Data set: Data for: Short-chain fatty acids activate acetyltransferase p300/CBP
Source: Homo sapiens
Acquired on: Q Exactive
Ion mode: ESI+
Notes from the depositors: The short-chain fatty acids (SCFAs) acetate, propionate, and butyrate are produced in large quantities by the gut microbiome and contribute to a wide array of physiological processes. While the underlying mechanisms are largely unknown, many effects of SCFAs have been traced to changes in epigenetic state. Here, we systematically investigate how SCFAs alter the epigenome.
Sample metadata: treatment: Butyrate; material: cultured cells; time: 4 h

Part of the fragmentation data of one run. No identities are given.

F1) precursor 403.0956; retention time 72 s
50.0690 2
62.9828 43
81.1100 3
83.0526 2
92.0431 4
96.9225 4
112.8962 13
114.8929 3
219.0248 3
229.0089 14
233.0404 100
234.0441 5
247.0558 13
255.1975 3
275.0511 3
301.9674 3
303.7330 3
348.3787 3
352.4024 3
374.7861 3

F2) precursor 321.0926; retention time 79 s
62.9828 100
219.0248 4
229.0091 15
233.0403 41
247.0559 4

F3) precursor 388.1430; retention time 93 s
112.0222 100
113.0254 4
114.0180 2
275.9482 42
276.9524 6
277.9439 5
278.9460 10
278.9569 8

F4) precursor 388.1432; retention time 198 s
112.0222 43
165.9405 3
183.9522 4
275.9480 100
276.9560 54
277.9441 11
277.9583 6
278.9440 22
278.9579 7
294.9667 6

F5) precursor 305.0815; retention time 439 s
75.0636 9
88.0402 9
111.0142 2
112.0221 22
116.0895 6
143.9940 100
144.9975 4
145.9899 6
162.0949 32
194.0673 22
231.0265 3

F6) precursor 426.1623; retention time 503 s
92.0433 1
182.1134 1
262.0912 4
269.3152 1
278.1100 1
294.0811 2
380.1570 33
381.1608 9
411.0337 1
426.1624 100

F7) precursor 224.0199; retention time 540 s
67.0426 3
80.0504 2
111.0144 60
112.0176 20
113.0101 42
114.0135 3
187.0331 4
188.0412 3
189.0292 3
189.0448 3
190.0370 4
222.0245 100
224.0201 40

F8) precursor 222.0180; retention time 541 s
67.0426 4
111.0144 100
112.0176 6
113.0101 4
187.0331 8
188.0413 11

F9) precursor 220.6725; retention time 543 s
111.0143 100
112.0175 5
142.9857 4
187.0329 8
188.0412 11

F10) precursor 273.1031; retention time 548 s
205.0439 1
273.1029 100

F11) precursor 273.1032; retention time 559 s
245.1084 1
273.1030 100

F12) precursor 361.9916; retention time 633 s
83.9791 2
95.0861 2
111.0143 34
141.9787 8
161.1606 2
187.0328 11
217.9976 6
219.0052 19
220.0133 26
221.0205 6
249.9691 13
250.9772 76
251.9851 72
252.9743 3
252.9880 9
253.9808 7
269.3012 2
328.0044 6
361.9915 100

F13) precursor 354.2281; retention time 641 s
57.0709 4
69.0709 2
85.0293 100
86.0326 3
161.0963 2
175.1123 12
203.1075 10
221.1179 81
222.1213 11
277.1801 4
